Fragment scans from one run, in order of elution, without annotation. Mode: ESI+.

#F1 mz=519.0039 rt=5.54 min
517.301 15
508.002 12
507.498 100
498.494 50
468.843 11
416.042 11
410.967 12
386.266 15
377.208 11
172.104 12

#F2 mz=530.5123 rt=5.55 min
528.390 31
527.823 33
527.326 53
507.499 100
498.505 48
474.853 33
395.483 32
247.940 29
155.143 34
117.091 29

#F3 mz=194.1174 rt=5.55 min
194.114 100
189.127 48
184.962 97
176.971 74
176.836 34
175.973 81
173.136 74
135.043 71
110.064 67
107.958 36

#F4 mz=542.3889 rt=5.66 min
542.388 64
537.493 23
526.358 29
512.984 27
507.493 45
450.241 23
386.213 21
375.804 24
370.892 24
199.170 100

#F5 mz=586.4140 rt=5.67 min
569.380 51
487.774 47
349.866 45
231.088 43
199.169 100
187.116 57
180.088 41
133.085 94
131.115 47
117.086 53

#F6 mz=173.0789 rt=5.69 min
173.077 100
163.958 40
155.064 24

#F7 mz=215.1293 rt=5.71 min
215.127 100
181.055 95
177.936 42
158.015 48
136.968 82
97.099 47
90.054 13
80.947 62

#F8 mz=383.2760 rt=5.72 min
383.275 100
372.225 18
359.246 19
339.933 18
335.180 19
329.197 22
328.834 22
319.249 19
316.242 22
197.189 16

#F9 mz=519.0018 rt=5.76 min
517.311 31
516.499 36
508.003 23
507.496 100
498.493 29
494.458 20
453.958 16
415.236 16
346.878 16
128.961 18

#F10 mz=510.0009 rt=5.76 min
507.996 20
507.491 100
498.495 29
446.139 20
428.835 19
423.653 20
396.344 26
347.856 24
248.100 24
191.942 25

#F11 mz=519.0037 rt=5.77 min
517.300 36
507.995 32
507.496 100
498.608 17
498.493 28
496.085 15
465.329 16
343.183 15
310.951 16
103.073 17

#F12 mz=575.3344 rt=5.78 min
575.336 100
546.770 6
481.017 7
440.678 6
391.145 6
285.115 6
281.097 7
261.221 6
231.782 7
219.955 6

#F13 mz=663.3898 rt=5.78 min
663.389 100
661.409 7
645.484 7
628.805 7
576.812 7
557.592 7
527.785 8
486.239 9
438.859 7
133.087 6

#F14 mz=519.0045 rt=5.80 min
510.505 17
509.985 16
508.514 17
507.508 71
498.555 16
498.492 100
490.760 25
433.939 15
253.154 15
229.927 17

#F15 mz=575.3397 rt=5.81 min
575.347 100
546.559 7
437.855 5
357.919 6
357.797 6
335.415 6
305.189 10
275.150 7
219.045 6
153.052 6

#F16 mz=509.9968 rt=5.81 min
507.997 65
507.496 100
499.147 22
498.992 39
498.495 30
481.495 19
339.986 22
339.388 19
246.923 19
179.140 19

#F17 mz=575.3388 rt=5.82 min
575.340 100
572.394 6
543.572 5
520.492 7
391.879 5
384.216 5
283.897 5
271.112 7
216.157 6
103.076 14

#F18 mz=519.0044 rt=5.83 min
517.332 40
507.999 25
507.504 100
503.728 16
498.487 29
473.896 17
463.899 16
453.936 19
256.966 15
222.972 18

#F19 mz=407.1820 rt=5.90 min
405.162 100
380.022 80
352.865 40
325.088 57
297.184 59
294.830 42
287.184 49
237.883 39
229.087 40
228.205 44

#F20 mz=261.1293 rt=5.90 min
261.132 100
204.911 1
194.133 5
184.820 1
184.123 4
184.097 12
162.968 3

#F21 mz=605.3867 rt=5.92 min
605.384 100
603.350 6
576.344 6
557.781 7
537.926 8
388.994 7
365.821 8
362.371 6
304.160 6
155.006 6

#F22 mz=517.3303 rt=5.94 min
517.333 100
507.496 14
498.495 13
484.245 7
402.198 6
382.345 7
381.423 8
375.850 7
364.799 7
263.941 7

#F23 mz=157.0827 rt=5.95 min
157.084 100
134.979 11
133.980 11
123.962 3
101.949 6

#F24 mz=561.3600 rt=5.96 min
561.362 100
559.387 5
559.295 4
556.437 5
545.076 4
496.270 3
429.335 4
337.215 4
262.916 4
87.083 4

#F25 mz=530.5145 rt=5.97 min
507.495 100
505.987 42
498.482 46
439.029 47
418.255 38
414.258 34
396.788 40
369.712 40
293.814 44
235.903 40

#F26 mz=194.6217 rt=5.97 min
178.038 71
176.982 87
172.056 100
133.086 80
126.134 88
124.134 85
115.964 21

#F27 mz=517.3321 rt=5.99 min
517.337 100
507.532 7
507.502 7
498.493 10
497.815 5
317.154 6
308.203 5
277.852 5
205.090 7
177.107 7

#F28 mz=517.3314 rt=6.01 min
517.337 100
515.363 22
515.317 16
507.502 18
489.495 10
456.815 9
411.839 15
411.225 11
377.464 9
247.930 12

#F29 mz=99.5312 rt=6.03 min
99.531 76
97.007 23
90.525 31
88.025 100

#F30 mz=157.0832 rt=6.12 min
157.081 100
142.991 16
138.995 11
115.963 17

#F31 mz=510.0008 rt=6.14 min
508.288 42
507.997 31
507.491 100
498.985 70
445.822 28
444.206 34
443.924 32
317.218 33
275.200 29
199.167 89

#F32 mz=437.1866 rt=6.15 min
437.189 100
419.177 30
401.172 9
382.858 10
379.255 10
375.243 14
287.189 13
261.169 9
244.167 9
243.170 13

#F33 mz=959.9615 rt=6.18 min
959.962 100
958.010 17
957.616 21
956.581 18
949.993 23
929.291 17
807.846 21
714.795 17
712.671 21
657.255 18

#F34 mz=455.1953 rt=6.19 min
455.194 93
453.161 27
437.191 100
437.144 29
385.036 26
375.229 32
359.152 34
331.215 29
315.344 36
261.170 36

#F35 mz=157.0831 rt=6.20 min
157.082 100
139.965 12
138.991 14

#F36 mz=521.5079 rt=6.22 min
518.372 27
517.496 33
510.013 25
507.994 31
507.495 100
498.993 35
498.509 27
481.074 25
341.949 26
339.868 25

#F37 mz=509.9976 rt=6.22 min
507.492 100
507.303 28
498.491 48
407.866 46
375.078 33
294.884 30
288.947 38
270.236 27
241.232 35
218.889 28

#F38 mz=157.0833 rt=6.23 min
157.082 100
133.974 11

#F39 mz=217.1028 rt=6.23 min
217.104 100
189.098 11
182.987 10
135.010 19
83.086 10

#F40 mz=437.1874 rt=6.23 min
437.186 87
421.179 18
420.180 19
419.176 100
418.989 18
414.996 19
401.173 19
384.157 20
365.140 21
296.691 21

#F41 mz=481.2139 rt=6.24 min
481.220 100
478.268 5
419.267 12
402.261 5
401.255 6
331.208 11
287.190 5
261.169 12
243.164 6
241.143 8

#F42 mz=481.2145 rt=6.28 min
481.212 100
465.331 17
419.286 12
401.263 26
375.247 26
247.139 10
243.163 12
227.197 11
207.066 13
183.207 12

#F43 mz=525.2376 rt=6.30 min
525.237 75
509.366 10
445.283 10
364.312 6
357.233 7
331.217 7
330.855 6
287.186 12
228.205 21
227.200 100

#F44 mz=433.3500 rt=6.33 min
431.266 34
418.831 20
359.961 22
348.252 24
339.220 19
240.216 22
227.183 26
172.129 24
151.069 27
145.122 100

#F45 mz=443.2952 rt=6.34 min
443.297 100
425.249 18
375.225 12
347.156 15
301.135 13
296.124 13
290.887 13
273.867 16
217.152 14
166.092 11

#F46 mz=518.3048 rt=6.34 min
518.304 99
515.289 30
507.496 23
498.485 24
490.416 11
330.968 18
328.843 11
172.139 21
171.138 100
127.112 21

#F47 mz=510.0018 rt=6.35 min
507.497 100
498.505 82
474.272 23
465.339 21
430.329 23
429.317 82
415.213 24
364.144 23
171.143 62
133.088 27

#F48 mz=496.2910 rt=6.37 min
496.290 100
493.781 15
493.278 22
399.303 14
394.829 15
371.386 12
344.836 14
218.984 17
189.110 14
171.135 31

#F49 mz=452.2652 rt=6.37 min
452.267 100
450.318 11
450.258 11
449.752 15
433.186 9
388.143 12
374.448 9
219.054 11
172.139 24
171.138 70

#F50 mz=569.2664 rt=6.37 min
569.269 100
547.531 19
539.506 13
537.334 17
531.248 18
489.313 26
371.842 14
287.183 20
277.091 14
233.070 12

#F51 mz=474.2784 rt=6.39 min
474.280 100
472.273 23
471.770 26
466.827 8
233.076 9
172.140 13
171.140 91
154.042 8
127.114 9
89.061 17

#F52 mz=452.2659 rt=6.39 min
452.265 100
450.260 11
449.258 12
405.219 6
351.197 6
348.792 7
255.007 6
176.072 6
171.138 34
133.080 6

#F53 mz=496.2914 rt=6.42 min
496.290 100
494.284 21
493.783 20
493.283 32
420.319 9
319.387 9
267.162 10
172.139 14
171.137 78
133.089 18

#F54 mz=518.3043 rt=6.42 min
515.799 30
515.286 26
507.501 30
498.493 25
339.939 21
276.133 17
172.138 23
171.138 100
127.137 17
127.111 23

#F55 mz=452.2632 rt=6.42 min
452.263 100
450.269 12
449.753 26
449.262 12
430.748 9
368.842 10
291.115 9
172.141 14
171.137 38
127.110 12

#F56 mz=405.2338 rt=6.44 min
405.229 100
359.042 11
311.255 11
307.150 12
289.147 21
285.197 14
277.102 13
263.080 10
171.141 14
167.062 13

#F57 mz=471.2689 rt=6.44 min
471.271 100
469.204 8
450.269 9
396.167 9
319.107 10
314.153 8
251.083 9
219.074 10
172.133 10
171.137 67

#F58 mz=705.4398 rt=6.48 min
705.437 100
703.537 2
702.539 3
643.354 2
626.303 1
614.949 1
605.424 2
561.316 3
199.174 2
149.060 2

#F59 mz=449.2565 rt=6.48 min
449.261 100
447.274 9
381.140 10
365.168 8
298.099 8
293.089 15
261.168 7
172.144 9
171.137 48
127.108 9

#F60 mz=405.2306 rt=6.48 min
405.232 100
396.830 11
394.719 19
393.903 13
361.196 13
301.892 12
217.095 15
204.052 13
171.140 48
169.061 15

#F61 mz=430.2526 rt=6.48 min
428.250 57
427.742 35
420.281 21
391.301 15
355.183 15
325.326 100
324.364 16
324.323 90
196.071 16
171.141 45

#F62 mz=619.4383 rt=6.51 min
619.439 100
617.388 17
616.522 2
552.642 2
462.116 2
430.951 2
427.468 2
342.122 2
302.868 2
296.155 2

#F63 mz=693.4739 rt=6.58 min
693.474 100
691.463 2
690.453 2
690.110 2
628.374 1
569.326 2
567.686 2
439.191 3
375.336 2
306.382 2

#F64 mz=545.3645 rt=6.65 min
545.364 100
543.364 2
540.225 3
503.338 2
400.348 2
358.791 2
307.106 2
199.157 2
171.146 4
127.110 2

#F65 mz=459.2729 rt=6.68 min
459.272 100
457.307 28
457.271 14
456.769 39
456.261 14
251.084 5
171.138 52
133.084 6
127.112 12
89.059 6

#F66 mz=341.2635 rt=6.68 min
339.281 100
339.246 37
314.306 58
298.193 44
289.250 53
245.104 33
233.075 60
222.136 52
207.047 49
83.047 45

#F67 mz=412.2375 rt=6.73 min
412.240 100
351.135 8
349.185 6
340.182 10
333.124 6
296.153 4
263.082 4
219.054 5
172.142 4
171.137 35

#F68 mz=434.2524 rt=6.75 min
434.250 100
395.168 7
362.198 9
351.136 6
307.107 7
261.083 7
233.070 8
189.043 7
172.139 9
171.137 31

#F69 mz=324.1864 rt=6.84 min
324.187 100
307.106 18
263.079 10
261.136 10
219.053 10
207.055 7
198.082 4
172.140 6
171.137 33
167.064 4

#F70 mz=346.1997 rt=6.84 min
346.202 100
307.103 11
283.146 7
263.081 9
251.082 7
230.119 5
211.090 8
189.040 5
172.144 6
171.137 27

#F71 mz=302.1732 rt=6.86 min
302.175 100
263.078 23
239.121 23
233.068 5
219.056 13
207.053 5
189.043 7
176.069 16
171.138 37
167.064 6

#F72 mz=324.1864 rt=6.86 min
324.187 100
307.102 9
263.079 20
261.134 8
233.065 4
220.057 4
219.058 8
198.082 3
171.137 23
145.019 3

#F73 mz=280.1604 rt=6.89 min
280.160 100
263.079 30
258.142 16
237.063 27
230.925 7
217.110 58
195.090 7
189.039 8
171.139 15
154.057 53

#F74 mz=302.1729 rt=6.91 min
302.173 100
286.908 17
268.916 23
262.138 12
251.230 14
241.260 23
225.162 16
220.906 20
176.070 28
167.067 36

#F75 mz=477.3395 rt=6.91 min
459.330 4
415.307 4
371.285 2
245.172 10
233.062 2
205.069 2
199.168 15
172.140 13
171.137 100
155.145 8

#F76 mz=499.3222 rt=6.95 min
499.324 100
497.337 17
479.321 3
397.173 2
369.218 2
352.321 2
344.120 3
199.168 10
171.137 5
155.144 2

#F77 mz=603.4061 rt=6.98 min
603.409 100
601.398 9
535.398 4
535.282 5
533.096 4
372.195 4
311.294 5
254.139 4
127.073 4
89.057 6

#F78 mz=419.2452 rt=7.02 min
419.249 100
417.156 6
407.153 6
382.141 5
303.167 6
239.066 6
219.049 5
199.171 18
171.137 13
85.101 5

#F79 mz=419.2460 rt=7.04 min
419.247 100
417.428 11
319.096 9
293.093 9
257.108 12
219.050 13
217.094 11
199.169 24
172.144 18
155.128 10

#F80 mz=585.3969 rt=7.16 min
585.397 100
583.361 2
582.440 2
570.239 1
373.221 1
371.225 6
331.195 1
230.929 2
133.085 1
101.062 1

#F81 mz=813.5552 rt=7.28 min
813.557 30
426.755 3
426.256 6
200.171 15
199.169 100
189.112 5
177.111 6
172.140 9
171.137 94
133.085 9

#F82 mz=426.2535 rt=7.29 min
426.256 100
395.155 7
351.132 7
340.183 8
296.152 6
263.080 8
233.076 9
200.169 6
199.168 22
171.138 21

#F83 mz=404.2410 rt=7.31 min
404.242 100
395.163 4
341.190 7
333.119 5
318.165 4
307.108 10
263.078 5
233.078 4
199.170 12
171.138 20

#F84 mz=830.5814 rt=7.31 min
830.585 100
813.551 9
769.532 9
439.180 11
261.209 6
200.173 15
199.169 91
172.146 10
171.138 97
133.087 12

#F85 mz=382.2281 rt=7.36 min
382.228 100
347.135 5
310.173 5
296.160 6
277.089 9
263.077 9
233.074 8
202.080 6
199.168 27
171.137 32

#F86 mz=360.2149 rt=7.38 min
360.218 100
351.130 14
307.102 17
297.160 11
288.155 23
263.082 24
207.053 15
199.169 44
189.042 10
171.139 21

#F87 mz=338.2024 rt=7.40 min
338.204 100
307.105 37
275.153 19
263.075 12
261.134 10
237.071 10
207.056 11
199.169 25
171.139 35
95.085 11

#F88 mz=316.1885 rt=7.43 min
316.186 100
307.109 56
263.076 25
253.135 30
239.124 25
219.051 10
199.170 23
176.070 42
175.026 11
171.137 42

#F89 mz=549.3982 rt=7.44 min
443.339 3
399.312 2
317.231 5
289.201 5
200.172 13
199.169 100
172.140 8
171.138 85

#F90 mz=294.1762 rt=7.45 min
294.173 100
263.074 20
219.072 12
219.050 10
217.105 31
199.168 16
189.044 10
172.052 11
155.057 16
154.057 52

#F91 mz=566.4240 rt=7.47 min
566.424 16
551.393 11
549.402 16
538.341 9
399.312 7
283.265 14
200.172 19
199.170 100
182.015 8
171.137 91

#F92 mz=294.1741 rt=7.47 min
281.097 17
273.143 32
272.179 9
263.077 72
195.105 38
175.025 14
171.137 48
158.972 43
154.058 100
101.062 32

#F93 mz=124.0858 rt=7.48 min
124.112 11
124.084 100
124.039 19
123.093 30

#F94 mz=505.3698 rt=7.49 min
503.336 11
502.815 12
502.311 34
443.337 10
385.471 10
317.233 16
200.173 13
199.169 97
172.141 24
171.139 100

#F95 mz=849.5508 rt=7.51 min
849.555 100
847.597 2
847.568 2
847.504 1
845.617 1
819.497 2
808.011 2
678.421 2
677.408 3
172.142 1

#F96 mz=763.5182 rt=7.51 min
763.510 100
761.597 3
761.497 98
693.383 3
661.397 4
589.356 7
348.118 3
283.262 3
184.073 4
159.124 3

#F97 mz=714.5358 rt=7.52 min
714.531 58
698.496 9
568.156 10
545.328 11
520.275 9
373.760 10
309.184 10
284.267 36
283.259 100
244.125 9

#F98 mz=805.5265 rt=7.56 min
805.527 100
803.501 2
802.583 2
802.498 1
633.385 2
619.357 1
240.932 1
177.110 1
172.143 1
171.135 1

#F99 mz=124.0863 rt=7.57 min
124.087 100
124.041 16
123.092 11
123.061 7

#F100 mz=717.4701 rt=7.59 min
717.476 100
715.478 2
714.954 1
714.527 2
559.337 1
545.327 2
488.917 1
311.307 1
309.272 1
90.978 1

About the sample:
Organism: Homo sapiens
MS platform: maXis
Study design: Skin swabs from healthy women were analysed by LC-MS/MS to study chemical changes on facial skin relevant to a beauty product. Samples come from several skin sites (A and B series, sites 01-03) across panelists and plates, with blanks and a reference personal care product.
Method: C18 reverse phase, ESI positive, maXis
Extract: ethanol-water 1:1
Clinical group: healthy
Material: facial skin swab
Study: Shiseido skin samples
